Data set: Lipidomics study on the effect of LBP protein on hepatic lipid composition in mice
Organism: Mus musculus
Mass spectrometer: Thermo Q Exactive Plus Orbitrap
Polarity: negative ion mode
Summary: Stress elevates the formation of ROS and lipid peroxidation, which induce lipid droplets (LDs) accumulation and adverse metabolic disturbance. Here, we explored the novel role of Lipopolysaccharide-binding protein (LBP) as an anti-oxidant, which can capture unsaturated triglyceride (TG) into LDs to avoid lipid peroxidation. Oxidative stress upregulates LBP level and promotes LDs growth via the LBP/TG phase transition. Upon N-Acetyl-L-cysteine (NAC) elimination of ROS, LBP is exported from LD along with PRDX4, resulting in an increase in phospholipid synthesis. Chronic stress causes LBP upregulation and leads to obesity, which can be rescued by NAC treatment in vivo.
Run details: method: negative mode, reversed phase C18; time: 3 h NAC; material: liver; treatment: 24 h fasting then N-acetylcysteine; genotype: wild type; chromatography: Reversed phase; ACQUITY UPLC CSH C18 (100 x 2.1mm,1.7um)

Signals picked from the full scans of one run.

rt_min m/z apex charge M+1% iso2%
11.69 732.5504 1.0e5 - - -
11.69 681.5799 8.1e4 - - -
11.72 934.6555 3.0e5 1 58 19
11.72 920.6762 2.3e5 1 59 -
11.72 721.5437 1.1e5 - - -
11.72 838.6358 9.5e4 1 65 -
11.72 749.5755 6.4e4 - - -
11.72 316.9478 6.2e4 - - -
11.72 894.5492 6.1e4 - - -
11.74 702.5448 8.1e5 1 47 -
11.74 758.5716 6.2e5 1 48 -
11.74 788.6179 9.5e4 1 68 -
11.74 858.5256 7.8e4 1 62 -
11.76 708.6151 1.1e6 1 43 14
11.76 840.6577 8.0e5 1 59 17
11.76 698.5871 4.5e5 1 42 31
11.76 776.6025 3.0e5 1 56 -
11.76 940.6711 2.6e5 - - -
11.76 863.6544 2.5e5 1 84 -
11.76 654.5656 2.2e5 1 42 -
11.76 725.6062 2.1e5 - - -
11.76 774.5813 1.6e5 1 52 -
11.76 889.6725 1.5e5 - - -
11.76 854.6668 1.4e5 - - -
11.76 864.5770 1.2e5 1 47 -
11.76 908.6453 1.2e5 - - -
11.76 722.5513 9.9e4 - - -
11.76 747.6265 8.4e4 - - -
11.76 207.1385 6.1e4 - - -
11.76 214.9973 6.0e4 - - -
11.79 693.5794 5.4e5 - - -
11.79 1213.7667 3.2e5 1 66 27
11.79 871.6620 2.4e5 - - -
11.79 826.6782 8.6e4 - - -
11.79 864.5352 7.5e4 - - -
11.79 766.5748 6.4e4 - - -
11.81 666.5606 7.7e5 1 62 43
11.81 914.5517 3.4e5 1 54 -
11.81 796.5479 2.7e5 1 49 -
11.81 882.6284 2.3e5 - - -
11.81 1496.9223 1.7e5 1 79 -
11.81 982.5393 1.5e5 - - -
11.81 1079.7301 1.3e5 1 48 -
11.83 650.5740 1.1e6 1 45 -
11.83 819.6618 4.0e5 1 50 -
11.83 640.5450 1.9e5 - - -
11.83 304.2362 7.0e4 - - -
11.88 858.5999 8.0e5 - - -
11.88 704.5594 7.5e5 1 44 -
11.88 657.5122 7.5e5 1 41 -
11.88 874.6662 3.0e5 1 70 -
11.88 987.6314 2.4e5 - - -
11.88 1044.6112 1.2e5 - - -
11.90 214.6763 8.6e5 - - -
11.90 847.6481 8.1e5 1 59 54
11.90 1738.3424 3.8e5 1 106 67
11.90 858.5523 3.5e5 - - -
11.90 690.6061 3.2e5 - - -
11.90 680.5848 2.3e5 - - -
11.90 942.6429 1.4e5 - - -
11.92 301.2183 4.4e5 - - -
11.92 229.1441 7.7e4 - - -
11.95 726.6258 7.5e5 1 42 -
11.95 842.6072 1.8e5 - - -
11.97 208.1658 8.0e5 - - -
11.97 207.9213 7.1e5 - - -
11.97 301.2229 4.4e5 - - -
11.97 208.1721 3.8e5 - - -
11.97 732.5475 3.4e5 - - -
11.97 832.7384 3.1e5 - - -
11.97 936.6723 2.8e5 1 82 -
11.99 806.6069 7.6e5 1 42 -
11.99 682.5317 5.2e5 - - -
11.99 639.5219 4.3e5 1 35 -
11.99 582.5112 3.4e5 1 40 -
11.99 700.6093 3.2e5 1 54 46
11.99 832.0804 1.9e5 - - -
11.99 679.5082 1.6e5 - - -
11.99 961.6176 1.4e5 - - -
11.99 1686.3077 1.4e5 - - -
11.99 706.5988 1.2e5 - - -
12.01 816.5929 8.1e5 1 33 -
12.01 1103.7334 5.6e5 1 72 35
12.01 821.6320 5.5e5 1 49 46
12.01 710.6296 4.7e5 1 49 -
12.01 738.5079 3.1e5 - - -
12.01 1568.2543 1.7e5 - - -
12.01 848.5783 1.5e5 - - -
12.01 201.1127 1.2e5 - - -
12.01 751.5494 9.1e4 - - -
12.01 207.1021 8.4e4 - - -
12.01 314.2417 7.9e4 - - -
12.04 883.6919 6.4e5 1 63 -
12.04 910.6553 6.3e5 1 66 -
12.04 236.1051 3.2e5 - - -
12.04 792.5924 2.4e5 1 49 -
12.04 870.6655 2.0e5 - - -
12.04 684.6155 1.9e5 - - -
12.04 221.1543 1.7e5 - - -
12.04 491.3592 1.2e5 - - -
12.04 377.2729 8.2e4 - - -
12.06 708.5474 9.4e5 - - -
12.06 844.6522 7.7e5 1 51 -
12.06 665.5367 6.3e5 1 49 -
12.06 1129.7483 2.5e5 1 62 -
12.06 967.6350 2.5e5 - - -
12.06 889.7027 2.2e5 - - -
12.06 655.5088 2.2e5 - - -
12.06 822.5661 1.3e5 - - -
12.06 220.1465 1.1e5 - - -
12.06 1055.7337 1.1e5 - - -
12.06 962.6239 7.0e4 - - -
12.06 291.0411 6.2e4 - - -
12.08 596.5631 4.3e5 1 44 -
12.08 616.5451 2.1e5 - - -
12.08 751.5815 1.6e5 - - -
12.08 694.5607 1.3e5 - - -
12.08 764.4557 1.1e5 - - -
12.11 206.9722 1.8e5 - - -
12.11 750.5811 1.7e5 - - -
12.11 643.5624 1.1e5 - - -
12.11 944.6749 1.1e5 - - -
12.11 722.6309 9.1e4 - - -
12.11 838.5601 8.3e4 - - -
12.11 642.5515 7.7e4 - - -
12.11 1208.7990 7.2e4 - - -
12.13 993.6523 3.8e5 1 56 -
12.13 837.6103 1.1e5 - - -
12.13 1048.7388 9.9e4 - - -
12.13 916.6360 9.2e4 - - -
12.13 987.6366 7.3e4 - - -
12.15 912.6719 3.2e5 - - -
12.15 1061.6399 1.3e5 1 59 -
12.15 896.6794 8.7e4 - - -
12.15 898.5793 7.9e4 - - -
12.15 1035.6232 7.7e4 1 65 -
12.18 686.5865 4.8e5 1 51 41
12.18 918.6609 3.3e5 1 47 -
12.18 713.6061 1.9e5 - - -
12.18 1166.7800 1.5e5 - - -
12.18 495.4788 1.4e5 - - -
12.18 650.6094 1.3e5 - - -
12.18 876.6826 1.1e5 - - -
12.18 870.5479 9.5e4 - - -
12.18 361.1634 8.3e4 - - -
12.18 880.6008 8.0e4 - - -
12.18 830.4979 7.2e4 - - -
12.20 743.6078 1.2e6 1 50 13
12.20 265.1478 9.1e5 1 13 -
12.20 618.5830 6.7e5 1 47 -
12.20 703.5999 5.7e5 1 48 -
12.20 670.5996 5.4e5 1 47 -
12.20 208.0645 5.1e5 - - -
12.20 824.5803 3.7e5 - - -
12.20 706.5987 3.3e5 - - -
12.20 735.5593 3.3e5 1 44 -
12.20 665.5386 3.2e5 - - -
12.20 835.5329 2.0e5 1 39 -
12.20 248.9605 1.7e5 - - -
12.20 719.4565 1.6e5 - - -
12.20 657.5102 1.6e5 - - -
12.20 720.4587 1.5e5 - - -
12.20 852.5720 1.3e5 - - -
12.20 622.5789 1.2e5 - - -
12.20 818.6061 1.1e5 1 66 -
12.20 367.9065 9.9e4 - - -
12.20 384.9352 9.6e4 - - -
12.20 777.5311 9.1e4 - - -
12.20 794.6086 8.9e4 - - -
12.20 811.5950 8.2e4 - - -
12.20 832.5130 7.9e4 - - -
12.20 325.2171 6.9e4 - - -
12.20 600.5133 6.2e4 - - -
12.22 527.4470 1.1e6 1 36 -
12.22 708.6158 7.8e5 1 59 -
12.22 840.5743 5.8e5 1 44 -
12.22 886.6548 5.4e5 1 66 22
12.22 779.5698 4.6e5 - - -
12.22 814.5582 2.4e5 1 54 -
12.22 698.5859 1.7e5 1 55 -
12.22 316.9478 1.5e5 - - -
12.22 886.5540 1.3e5 - - -
12.22 833.6119 1.2e5 - - -
12.22 692.5818 1.0e5 - - -
12.22 299.9189 9.4e4 - - -
12.22 242.9433 7.9e4 - - -
12.22 1163.7502 7.7e4 - - -
12.22 207.1386 6.9e4 - - -
12.22 387.1144 6.5e4 - - -
12.22 229.0252 6.1e4 - - -
12.24 826.5610 5.3e5 1 43 -
12.24 672.4948 2.8e5 - - -
12.24 301.2244 2.3e5 - - -
12.24 879.5952 2.3e5 - - -
12.24 1024.7382 2.3e5 1 61 -
12.24 886.7502 1.8e5 - - -
12.24 1018.7430 1.8e5 - - -
12.24 724.6095 1.1e5 1 72 -
12.24 272.2312 6.8e4 - - -
12.27 871.6591 7.5e5 1 65 -
12.27 798.6023 7.3e5 1 41 12
12.27 968.6499 3.4e5 1 70 -
12.27 893.6842 2.5e5 - - -
12.29 808.6675 7.0e5 - - -
12.29 990.6494 4.3e5 - - -
12.29 213.6683 3.8e5 - - -
12.29 683.6046 2.2e5 - - -
12.29 213.9192 2.1e5 - - -
12.29 946.6903 2.0e5 1 86 -
12.29 213.6747 1.9e5 - - -
12.29 213.9253 1.1e5 - - -
12.31 927.6794 1.1e6 1 55 17
12.31 992.7264 2.9e5 - - -
12.31 995.6659 2.2e5 1 82 -
12.31 849.6609 2.1e5 1 44 -
12.31 214.9229 1.8e5 - - -
12.31 213.1128 1.1e5 - - -
12.34 806.6072 7.0e5 1 51 -
12.34 1336.2088 4.6e5 1 80 -
12.34 822.6006 4.6e5 1 54 -
12.34 732.6154 4.2e5 1 50 -
12.34 734.6298 4.0e5 1 44 -
12.34 938.7840 2.7e5 1 90 -
12.34 690.2680 2.6e5 - - -
12.34 716.6008 2.6e5 1 64 79
12.34 789.5216 2.3e5 - - -
12.34 728.6322 2.1e5 - - -
12.34 799.6692 1.8e5 - - -
12.34 784.6126 1.6e5 1 65 -
12.34 726.5240 1.4e5 - - -
12.34 724.5256 1.3e5 - - -
12.34 720.6137 1.3e5 - - -
12.34 741.6160 1.1e5 - - -
12.34 261.1342 9.3e4 - - -
12.34 1215.7804 8.5e4 - - -
12.34 328.2362 7.2e4 - - -
12.34 315.2539 6.9e4 - - -
12.36 782.6507 5.8e5 1 46 23
12.36 792.5919 3.0e5 1 50 -
12.36 207.1643 2.8e5 - - -
12.36 964.6318 2.5e5 1 76 -
12.36 942.6350 1.8e5 - - -
12.36 726.5823 1.7e5 - - -
12.36 207.4155 1.6e5 - - -
12.36 700.6086 1.6e5 - - -
12.36 786.5295 1.5e5 - - -
12.36 772.5117 1.2e5 - - -
12.36 912.6243 9.3e4 - - -
12.36 715.6040 6.5e4 - - -
12.38 901.6632 4.7e5 1 54 -
12.38 642.5511 3.9e5 1 34 -
12.38 618.5832 3.6e5 1 53 -
12.38 920.6767 2.9e5 1 68 -
12.38 867.6682 1.5e5 - - -
12.38 812.5380 1.4e5 - - -
12.38 390.8703 1.2e5 - - -
12.38 223.1336 1.1e5 - - -
12.38 922.5799 8.8e4 - - -
12.38 208.4197 7.6e4 - - -
12.38 790.5981 6.6e4 - - -
12.40 778.5664 9.6e5 1 55 -
12.40 656.5591 7.9e5 1 38 -
12.40 703.6003 4.1e5 1 47 -
12.40 706.5985 1.5e5 - - -
12.40 801.5199 8.2e4 - - -
12.40 874.6551 8.1e4 - - -
12.40 207.1385 7.4e4 - - -
12.43 939.6801 6.5e5 - - -
12.43 848.6412 2.0e5 - - -
12.45 1189.7644 2.4e5 1 60 -
12.45 824.6160 1.4e5 - - -
12.45 783.6104 1.2e5 - - -
12.45 903.7171 1.2e5 - - -
12.45 217.9230 7.9e4 - - -
12.47 694.5985 9.6e4 - - -
12.47 794.5708 8.6e4 - - -
12.47 341.2694 7.5e4 - - -
12.47 674.6107 6.1e4 - - -
12.50 894.6611 2.2e5 1 57 -
12.50 686.5778 1.9e5 1 45 -
12.50 1055.7317 1.8e5 1 77 -
12.50 975.6360 1.7e5 1 64 -
12.50 945.6915 1.6e5 1 58 -
12.50 993.6088 9.8e4 - - -
12.50 211.0971 8.2e4 - - -
12.50 611.5460 7.9e4 - - -
12.50 961.6582 5.8e4 - - -
12.52 211.6696 7.3e5 - - -
12.52 835.6484 6.6e5 1 53 45
12.52 211.4254 6.2e5 2 15 -
12.52 211.6761 3.2e5 - - -
12.52 1714.3399 3.2e5 1 99 58
12.52 862.6636 2.7e5 1 48 -
12.52 929.6395 1.8e5 1 67 -
12.52 1032.6111 1.3e5 1 81 -
12.52 207.0659 1.1e5 - - -
12.52 888.6846 1.0e5 - - -
12.52 794.6061 9.9e4 - - -
12.54 806.6086 9.0e5 1 44 28
12.54 714.6250 2.4e5 1 59 62
12.54 697.5430 2.1e5 - - -
12.54 990.5991 1.3e5 1 83 -
12.54 1081.7482 9.6e4 1 78 -
12.54 898.5849 9.6e4 - - -
12.54 271.1914 6.4e4 - - -
12.56 708.6159 5.2e5 1 50 -
12.56 959.6537 1.2e5 - - -
12.56 1000.7405 9.3e4 - - -
12.56 1782.3261 7.9e4 1 95 -
12.56 997.6264 6.2e4 - - -
12.59 981.6518 6.7e5 1 52 22
12.59 757.5835 5.3e5 - - -
12.59 698.6307 4.5e5 1 52 -
12.59 903.6354 1.8e5 - - -
12.59 875.6887 1.4e5 - - -
12.59 1221.8182 1.2e5 - - -
12.59 744.6361 9.9e4 - - -
12.59 361.1636 7.6e4 - - -
12.59 905.6335 7.0e4 1 57 -
12.59 926.6671 6.0e4 - - -
12.61 820.6445 9.5e5 1 59 16
12.61 734.5920 2.3e5 1 51 -
12.61 1049.6380 2.0e5 1 58 -
12.61 1222.8148 1.6e5 1 43 -
12.61 780.5872 1.4e5 1 39 -
12.61 682.6036 1.1e5 - - -
12.61 971.6242 9.6e4 - - -
12.61 888.6324 6.5e4 - - -
12.63 630.5609 9.2e5 1 43 34
12.63 657.5797 6.8e5 1 40 -
12.63 708.5761 6.6e5 1 49 -
12.63 922.6930 2.9e5 1 65 -
12.63 656.5777 2.2e5 - - -
12.66 856.6887 7.3e5 - - -
12.66 754.5662 2.8e5 1 75 -
12.66 637.5900 1.2e5 - - -
12.68 783.5931 1.3e5 1 68 -
12.68 893.6646 1.3e5 - - -
12.68 1117.6273 7.8e4 - - -
12.68 876.6906 6.7e4 - - -
12.70 727.6212 1.0e6 1 42 -
12.70 824.6091 8.9e5 1 56 18
12.70 896.6764 6.1e5 1 53 -
12.70 1180.7944 4.9e5 1 71 26
12.70 664.6261 4.8e5 1 46 -
12.70 749.6409 3.5e5 1 51 -
12.70 890.6937 1.8e5 1 50 -
12.70 910.6602 1.2e5 - - -
12.70 754.6546 1.0e5 - - -
12.70 752.6420 9.7e4 1 54 -
12.70 958.8091 7.9e4 - - -
12.70 1248.7815 6.3e4 - - -
12.73 808.6252 8.2e5 1 49 17
12.73 760.6078 8.0e5 1 54 12
12.73 709.6114 7.9e5 - - -
12.73 830.6730 7.8e5 - - -
12.73 731.6308 2.0e5 - - -
12.73 685.5902 1.3e5 1 42 -
12.73 777.5223 1.2e5 - - -
12.73 773.6109 1.2e5 1 46 -
12.73 646.6143 1.1e5 - - -
12.73 801.5199 7.1e4 - - -
12.73 876.6130 6.9e4 - - -
12.73 764.6420 6.3e4 - - -
12.73 870.5486 6.3e4 - - -
12.73 1480.9584 6.3e4 - - -
12.75 674.5867 9.5e5 1 42 40
12.75 752.6032 8.0e5 1 44 9
12.75 717.6150 6.4e5 1 51 17
12.75 632.5984 5.1e5 1 42 -
12.75 962.6872 4.6e5 1 50 -
12.75 757.6247 4.6e5 1 53 13
12.75 798.5931 4.3e5 1 53 19
12.75 722.6304 2.4e5 1 73 -
12.75 638.6098 2.1e5 - - -
12.75 712.5253 1.4e5 1 35 -
12.75 926.7829 1.2e5 - - -
12.75 760.5126 1.1e5 - - -
12.75 790.5870 9.7e4 - - -
12.75 716.6320 9.6e4 - - -
12.75 367.9064 7.4e4 - - -
12.75 786.6012 6.5e4 - - -
12.77 832.6231 9.9e5 1 58 20
12.77 1031.7327 1.1e5 1 60 -
12.77 706.5987 9.1e4 - - -
12.77 901.6697 8.1e4 - - -
12.80 868.6889 6.9e5 1 54 -
12.80 708.6155 5.1e5 - - -
12.80 730.5764 3.5e5 1 45 -
12.80 734.4962 1.3e5 - - -
12.80 900.6093 1.2e5 1 50 -
12.80 384.9352 9.8e4 - - -
12.80 1057.7497 8.4e4 1 79 -
12.80 900.7669 8.2e4 1 74 -
12.80 520.9101 7.1e4 - - -
12.80 452.9228 6.8e4 - - -
12.80 1479.9540 6.7e4 - - -
12.80 922.5801 6.4e4 1 56 -
12.82 606.5835 3.7e5 1 33 -
12.82 898.6912 3.0e5 1 53 -
